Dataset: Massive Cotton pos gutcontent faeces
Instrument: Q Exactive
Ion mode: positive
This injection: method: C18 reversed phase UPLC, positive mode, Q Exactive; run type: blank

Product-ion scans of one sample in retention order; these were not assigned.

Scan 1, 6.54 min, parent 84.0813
56.0501 100
84.0814 100
72.0286 32
53.0029 22

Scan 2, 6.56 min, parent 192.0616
128.0195 100
110.0090 34
169.0345 20
146.0300 12
82.0144 9
123.9645 9
168.9402 8
100.0249 7
151.0240 7
151.0353 6

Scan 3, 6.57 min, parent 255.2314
213.9224 100
231.9331 20
183.9121 17
236.9389 14
255.2317 12
169.9328 8
195.9122 6
201.9224 6
55.9350 6
81.0704 4

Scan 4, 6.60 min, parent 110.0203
77.9993 100
87.0045 94
72.9377 3
68.9941 2
96.0098 1
90.9482 1

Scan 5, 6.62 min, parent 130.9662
88.0048 100
89.9403 36
107.9507 26
130.9663 19
97.0098 15
115.9641 12
71.9299 12
125.9613 11
75.0266 11
78.9996 9

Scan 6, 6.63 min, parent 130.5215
97.0080 100
89.9404 41
78.9976 38
107.9505 37
120.0239 28
71.9299 25
87.0159 23
125.9611 20
85.0074 17
93.0370 14

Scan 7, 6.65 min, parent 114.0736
73.0474 100
91.0579 62
72.9377 10
71.0297 4
62.0245 3
114.0737 3
61.0110 1
68.0273 1

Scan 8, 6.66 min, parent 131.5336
88.0048 100
122.0195 37
97.0102 13
115.9643 12
99.0038 11
78.9995 9
104.0091 5
91.0577 4
116.9723 4
89.9402 3

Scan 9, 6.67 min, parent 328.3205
263.9048 100
281.9156 21
286.9207 14
245.8947 12
99.0429 5
269.8695 5
72.9000 4
104.9762 4

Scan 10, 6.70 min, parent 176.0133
125.0027 100
106.9923 89
158.0029 62
176.0135 25
97.0079 13
78.9976 9
166.0288 6
148.0183 5
130.0080 3
135.0441 2

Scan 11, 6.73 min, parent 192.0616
128.0194 100
110.0089 30
169.0345 23
146.0299 11
100.0247 9
151.0242 8
123.9646 8
151.0352 7
168.9402 7
82.0144 7

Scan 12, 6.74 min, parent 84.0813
84.0813 100
56.0501 89

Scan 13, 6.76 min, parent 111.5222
88.0048 100
89.0025 57
78.9996 22
79.9973 15
97.0101 12
98.0078 7
56.9655 3
60.0450 2

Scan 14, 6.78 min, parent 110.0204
77.9994 100
87.0046 98
72.9378 3
68.9941 3
90.9482 2
96.0098 1

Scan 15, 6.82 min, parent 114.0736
73.0474 100
91.0579 59
71.0297 6
72.9378 6
91.0011 4
62.0244 2
114.0736 2
81.9961 2
61.0111 1
79.0550 1

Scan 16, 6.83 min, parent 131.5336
88.0047 100
122.0194 31
97.0103 14
78.9996 13
115.9644 11
99.0037 11
104.0090 5
89.9405 5
79.0184 4
91.0581 4

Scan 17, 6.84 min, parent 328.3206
263.9048 100
286.9205 21
281.9155 16
245.8941 11
283.1746 7
217.9839 5
89.0603 5
312.8750 5
151.1528 4
58.0136 4

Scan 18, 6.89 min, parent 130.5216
97.0080 100
89.9403 50
78.9975 41
107.9505 37
85.0074 34
71.9299 33
120.0240 31
125.9611 29
87.0158 12
126.9720 10

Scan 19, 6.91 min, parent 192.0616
128.0194 100
110.0090 33
169.0345 17
146.0298 12
82.0142 9
168.9397 7
123.9645 6
151.0351 6
151.0242 6
100.0247 6

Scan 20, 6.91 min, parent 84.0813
84.0813 100
56.0502 79

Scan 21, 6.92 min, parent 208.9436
192.0686 100
173.0741 48
72.0450 46
203.9382 43
84.9603 39
208.9435 38
185.9279 31
191.0847 30
185.9685 25
120.0476 24

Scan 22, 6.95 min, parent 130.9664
88.0047 100
89.9403 23
107.9507 23
130.9665 17
97.0102 16
125.9613 15
71.9298 12
78.9995 10
85.0075 9
115.9642 9

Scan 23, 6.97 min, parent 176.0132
125.0028 100
106.9924 89
158.0030 60
176.0134 22
97.0081 11
148.0185 8
78.9975 8
166.0288 5
130.0080 4
116.9766 3

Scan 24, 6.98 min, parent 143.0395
120.0238 100
102.0133 14
78.9977 12
97.0081 6
118.9671 6
97.0796 5

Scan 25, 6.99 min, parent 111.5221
88.0047 100
89.0025 62
78.9995 27
79.9972 15
97.0099 12
98.0077 5
79.0183 3
56.9654 2
60.0451 1
68.0083 1

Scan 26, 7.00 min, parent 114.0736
73.0474 100
91.0579 56
72.9378 8
71.0297 3
114.0737 3
62.0245 3
91.0010 2
75.0268 1

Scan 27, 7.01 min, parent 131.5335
88.0048 100
122.0194 28
115.9644 12
97.0103 12
78.9996 11
99.0036 10
91.0581 4
80.9932 4
104.0092 4
71.9300 3

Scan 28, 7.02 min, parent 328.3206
263.9048 100
281.9160 21
286.9212 20
245.8939 11
95.0163 8
264.9039 6
283.1753 5
243.7561 5
166.0421 4
205.8196 4

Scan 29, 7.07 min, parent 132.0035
88.0047 100
89.0024 62
122.0194 51
99.0037 20
97.0099 17
115.9643 16
78.9996 13
98.0075 13
79.9971 12
79.0184 9

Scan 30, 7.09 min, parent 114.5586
73.0474 100
91.0578 71
71.0297 16
74.0469 11
92.0573 7
62.0245 7
92.0610 7
74.0507 6
75.0264 3
61.0110 3

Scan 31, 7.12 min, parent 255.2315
213.9225 100
231.9332 19
183.9122 16
236.9384 14
255.2322 14
169.9329 9
55.9351 7
95.0860 7
201.9221 5
195.9118 5

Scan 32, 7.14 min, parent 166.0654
142.9670 100
102.0223 50
84.0119 28
120.0324 10
124.9562 7
148.0186 6
83.9303 5
104.0265 4
89.0895 3
78.9804 3

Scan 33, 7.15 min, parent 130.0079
97.0081 100
78.9977 39
120.0239 37
102.0134 9
87.0159 8
130.0081 8
85.0075 7
60.9872 5
126.9724 5
125.0030 4

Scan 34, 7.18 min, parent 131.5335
88.0048 100
122.0193 30
78.9995 17
97.0101 15
115.9644 11
99.0037 10
89.9404 4
73.0473 4
79.0184 3
116.9719 3

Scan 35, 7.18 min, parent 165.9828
142.9668 100
102.0223 57
84.0118 31
120.0326 14
148.0185 13
165.9831 10
124.9565 7
121.9871 6
73.0653 5
124.0873 5

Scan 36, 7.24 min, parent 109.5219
87.0045 100
77.9993 94
86.0069 3
77.0016 3
68.9942 2
72.9378 2
67.0548 1
96.0098 1
74.9982 1

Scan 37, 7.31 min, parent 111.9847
89.0025 100
79.9973 16
98.0077 15
88.0049 5
78.9994 1
100.9572 1

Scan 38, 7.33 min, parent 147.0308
124.0151 100
123.9645 60
64.9279 12
105.9539 11
142.0255 6
147.0306 6
83.0885 4

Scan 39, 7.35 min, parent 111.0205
88.0048 100
78.9996 25
97.0100 9
79.0184 4
56.9654 2
77.9992 2
60.0450 1

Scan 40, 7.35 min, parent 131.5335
88.0048 100
122.0195 22
97.0102 13
78.9995 13
115.9643 12
99.0037 10
79.0186 5
116.9722 4
91.0579 3
89.9405 2

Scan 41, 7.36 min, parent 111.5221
88.0048 100
89.0025 57
78.9996 25
79.9972 20
97.0102 10
98.0077 7
56.9654 2
109.9534 2
53.0748 2
63.0141 2

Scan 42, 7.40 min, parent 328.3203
263.9049 100
286.9208 19
281.9156 17
264.9047 6
227.8838 5
245.8949 5
263.8635 5
81.9788 4
65.9487 4
50.9405 4

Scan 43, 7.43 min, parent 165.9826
142.9670 100
102.0223 58
84.0119 29
120.0327 12
165.9823 10
148.0184 6
124.0871 5
121.9869 5
138.9568 5
156.9576 4

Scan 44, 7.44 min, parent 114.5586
73.0474 100
91.0579 62
74.0470 12
71.0298 11
74.0508 7
92.0575 7
62.0244 5
92.0612 5
89.0200 2

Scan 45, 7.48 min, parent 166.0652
142.9669 100
102.0223 55
84.0119 29
120.0326 17
124.0874 10
125.0382 9
124.9567 8
148.0188 5
109.0157 5
73.0655 5

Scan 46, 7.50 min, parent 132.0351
88.0048 100
89.0025 62
122.0194 52
99.0038 17
97.0100 15
115.9643 12
78.9996 12
79.9973 12
91.0578 10
98.0079 9

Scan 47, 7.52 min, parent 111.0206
88.0048 100
78.9995 27
97.0099 11
87.0045 3
56.9654 2
77.9993 2
60.0451 2
69.9944 1

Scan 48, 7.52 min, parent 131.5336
88.0048 100
122.0194 28
97.0101 15
115.9644 14
78.9996 13
99.0036 10
91.0578 6
111.0205 5
89.9403 4
73.0475 3

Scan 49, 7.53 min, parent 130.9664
88.0048 100
89.9403 24
78.9997 16
107.9507 15
97.0103 14
130.9664 12
71.9299 11
125.9611 9
85.0074 9
115.9643 8

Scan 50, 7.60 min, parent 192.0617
128.0194 100
110.0090 34
169.0348 16
146.0299 12
82.0145 7
151.0245 7
100.0248 6
123.9645 5
151.0349 5
113.9639 5

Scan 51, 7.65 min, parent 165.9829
142.9669 100
102.0223 76
84.0119 29
120.0325 21
165.9825 10
125.0380 9
148.0184 8
83.9302 8
121.9870 8
124.9566 7

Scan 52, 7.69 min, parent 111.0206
88.0048 100
78.9995 24
97.0100 11
79.0184 4
56.9654 2
77.9993 2
69.9942 2
87.0046 2

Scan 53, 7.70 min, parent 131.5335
88.0048 100
122.0195 23
78.9995 15
97.0102 15
115.9643 14
99.0036 9
111.0207 7
73.0474 4
79.0184 3
91.0577 3

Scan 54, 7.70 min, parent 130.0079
97.0081 100
120.0237 34
78.9976 32
130.0082 8
85.0073 8
102.0134 7
126.9724 6
87.0160 6
76.0022 4
106.9923 3

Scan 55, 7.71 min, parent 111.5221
88.0048 100
89.0025 62
78.9995 24
79.9972 17
98.0078 10
97.0099 9
56.9654 3
57.9355 2
70.9067 2

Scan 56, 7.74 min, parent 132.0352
88.0048 100
89.0025 49
122.0195 44
97.0102 17
115.9642 14
99.0037 13
98.0076 12
79.9972 12
78.9994 8
117.9598 6

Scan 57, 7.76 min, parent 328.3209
263.9048 100
281.9160 21
286.9207 17
245.8938 11
235.8706 5
85.0964 5
154.9642 4
74.9239 4
231.8010 4

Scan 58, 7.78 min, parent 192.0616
128.0195 100
110.0090 30
169.0347 19
146.0300 10
100.0248 8
151.0353 8
168.9404 6
123.9644 6
82.0143 5
151.0243 5

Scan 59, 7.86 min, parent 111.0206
88.0048 100
78.9995 30
97.0100 9
79.0185 4
56.9654 2
60.0450 2
87.0044 1
77.9995 1
70.0131 1

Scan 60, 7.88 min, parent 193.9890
130.0172 100
170.9730 61
135.0441 47
111.9686 34
141.9705 28
112.0064 25
161.9652 18
155.9740 17
130.0229 16
149.0601 15

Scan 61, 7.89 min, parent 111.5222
88.0048 100
89.0026 62
78.9996 31
79.9973 20
98.0076 11
97.0101 11
79.9118 3
82.0416 3

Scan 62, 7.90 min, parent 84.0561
84.0562 100
56.0502 29

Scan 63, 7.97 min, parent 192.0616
128.0195 100
110.0091 30
169.0347 18
146.0298 11
151.0352 8
100.0247 7
151.0244 7
82.0145 6
123.9646 6
113.9640 5

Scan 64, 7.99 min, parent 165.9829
142.9670 100
102.0224 67
84.0120 23
120.0326 15
148.0184 7
124.9564 6
121.9872 6
125.0381 5
165.9828 5
124.0872 5

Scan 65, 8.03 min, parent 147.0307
124.0152 100
123.9645 63
147.0310 12
106.0048 9
64.9278 6
142.0260 5
105.9541 5
121.9833 5
65.0171 5
59.0129 4

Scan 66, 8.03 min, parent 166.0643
142.9670 100
102.0223 75
84.0119 30
120.0327 17
124.0872 9
125.0381 9
124.9564 7
148.0185 5
138.9577 5
138.0914 4

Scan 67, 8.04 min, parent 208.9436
192.0686 100
173.0742 43
72.0450 40
203.9381 39
84.9602 34
208.9437 30
120.0477 25
185.9278 24
191.0847 19
138.0581 16

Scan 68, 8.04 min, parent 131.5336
88.0047 100
78.9995 18
122.0195 16
97.0101 16
115.9643 12
99.0037 7
79.0185 5
116.9722 4
111.0203 4
91.0578 3

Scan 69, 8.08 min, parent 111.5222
88.0048 100
89.0025 68
78.9995 17
97.0100 14
79.9972 12
98.0077 8
56.9655 2

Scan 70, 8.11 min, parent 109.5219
87.0046 100
77.9994 83
77.0017 3
86.0069 3
68.9942 2
72.9377 2
74.9983 2
90.9481 1
96.0097 1

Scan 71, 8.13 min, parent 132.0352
88.0048 100
89.0025 60
122.0195 38
78.9996 17
99.0037 15
98.0076 14
115.9645 11
117.9597 10
97.0100 10
79.9972 9

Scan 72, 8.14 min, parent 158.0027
125.0027 100
106.9923 74
97.0079 16
78.9976 11
158.0029 6
148.0184 5
115.9644 5
116.9675 4
130.0078 4
74.9380 2

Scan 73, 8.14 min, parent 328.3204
263.9050 100
281.9145 17
286.9214 15
245.8945 12
207.8763 7
235.8707 5
203.1998 4
186.0222 4
99.9467 4
63.9185 3

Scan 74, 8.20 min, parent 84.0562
84.0561 100
56.0502 23

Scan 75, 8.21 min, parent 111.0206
88.0048 100
78.9995 27
97.0099 7
56.9654 3
77.9993 2
60.0450 2

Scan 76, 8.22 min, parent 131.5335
88.0048 100
97.0101 16
122.0195 14
78.9996 13
115.9644 12
111.0206 6
99.0036 5
116.9721 3
79.0186 3
73.0474 3

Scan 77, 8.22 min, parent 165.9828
142.9670 100
102.0223 79
84.0120 30
120.0325 16
165.9823 10
125.0383 8
83.9303 7
121.9870 6
148.0183 6
124.9566 5

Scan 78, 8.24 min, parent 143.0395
120.0239 100
97.0081 13
102.0133 10
118.9678 7
60.9872 5

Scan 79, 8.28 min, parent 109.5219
87.0046 100
77.9994 96
86.0069 4
68.9940 3
72.9375 3
77.0017 3
74.9982 2
65.9930 2
90.9481 1
89.0089 1

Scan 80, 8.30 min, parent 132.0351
88.0048 100
89.0025 69
122.0195 31
79.9973 16
78.9995 15
99.0038 14
97.0102 13
115.9643 12
98.0077 12
100.0144 7

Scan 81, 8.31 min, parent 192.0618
128.0195 100
110.0090 34
169.0348 14
146.0299 10
100.0250 9
151.0354 8
82.0144 8
123.9646 7
151.0242 5
168.9400 5

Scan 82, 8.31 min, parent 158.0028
125.0028 100
106.9924 75
97.0081 18
78.9977 12
115.9644 5
158.0029 5
148.0185 4
116.9677 4
130.0082 4
74.9381 3

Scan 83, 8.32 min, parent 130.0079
97.0081 100
78.9976 38
120.0238 37
85.0075 14
130.0083 10
126.9723 7
87.0159 6
102.0134 6
76.0024 6
125.0029 5

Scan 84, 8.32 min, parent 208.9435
192.0686 100
173.0740 56
72.0450 47
84.9602 41
208.9437 32
203.9382 32
120.0478 26
191.0846 26
185.9279 24
138.0582 21

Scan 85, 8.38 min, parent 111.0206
88.0048 100
78.9996 28
97.0099 12
56.9655 3
77.9993 2
60.0451 1
87.9035 1
98.9617 1
57.9354 1
83.9974 1

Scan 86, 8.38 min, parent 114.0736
73.0474 100
91.0579 69
71.0298 9
91.0010 5
114.0736 5
72.9376 5
62.0245 3
103.9634 1

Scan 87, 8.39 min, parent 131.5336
88.0048 100
78.9995 17
122.0196 13
97.0101 10
115.9643 10
99.0036 6
79.0185 5
111.0206 4
100.0144 3
89.9405 2

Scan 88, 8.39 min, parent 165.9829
142.9670 100
102.0223 56
84.0120 26
120.0325 18
165.9829 11
125.0380 7
124.0871 7
121.9869 5
124.9566 5
116.9722 4

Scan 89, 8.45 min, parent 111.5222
88.0048 100
89.0025 65
78.9995 17
97.0100 14
98.0076 10
79.9972 9
79.0185 2
56.9655 2

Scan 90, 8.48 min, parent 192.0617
128.0193 100
110.0089 27
169.0344 12
146.0296 10
82.0143 9
151.0350 8
100.0249 7
168.9400 6
151.0246 5
123.9649 5

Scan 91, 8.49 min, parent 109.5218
77.9994 100
87.0046 93
77.0017 3
68.9941 3
86.0068 2
72.9377 2
65.9929 2
74.9983 2
90.9486 1
67.0550 1

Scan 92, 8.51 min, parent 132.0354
88.0048 100
89.0025 85
122.0194 34
97.0102 18
78.9995 15
115.9643 14
99.0036 11
98.0076 10
79.9972 8
79.0184 6

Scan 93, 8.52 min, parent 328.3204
263.9049 100
286.9214 16
281.9152 15
245.8946 11
264.9048 4
87.9334 4
293.2006 3
264.8734 3
235.8703 3
72.0094 3

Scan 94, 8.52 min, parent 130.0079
97.0080 100
120.0239 34
78.9976 32
85.0074 11
130.0081 9
102.0135 9
126.9723 6
87.0160 6
60.9871 5
106.9923 2

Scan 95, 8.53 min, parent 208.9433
192.0687 100
173.0741 48
72.0450 43
84.9603 35
203.9384 29
185.9279 24
120.0478 21
208.9437 21
138.0583 20
191.0847 19

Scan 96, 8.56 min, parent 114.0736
91.0579 100
73.0474 95
71.0298 20
72.9377 18
91.0011 16
62.0245 12
114.0735 7
90.9481 5
81.9961 5
83.0857 2

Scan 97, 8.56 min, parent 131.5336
88.0048 100
78.9995 16
122.0195 15
97.0102 15
115.9643 15
99.0037 5
116.9719 4
111.0206 3
79.0186 2
91.0094 2

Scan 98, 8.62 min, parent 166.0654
142.9669 100
102.0223 60
84.0119 30
120.0324 20
148.0182 7
124.0870 6
124.9563 6
115.9645 4
83.0152 4
100.0247 4

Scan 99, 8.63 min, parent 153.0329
89.0025 100
130.0170 43
111.9687 32
112.0182 28
79.9973 20
88.0048 18
102.0224 14
100.0143 13
98.0077 13
70.9424 12

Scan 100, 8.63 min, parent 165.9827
142.9670 100
102.0223 60
84.0119 32
165.9828 11
120.0327 9
124.0872 7
121.9871 7
125.0383 5
83.9305 5
122.0488 4
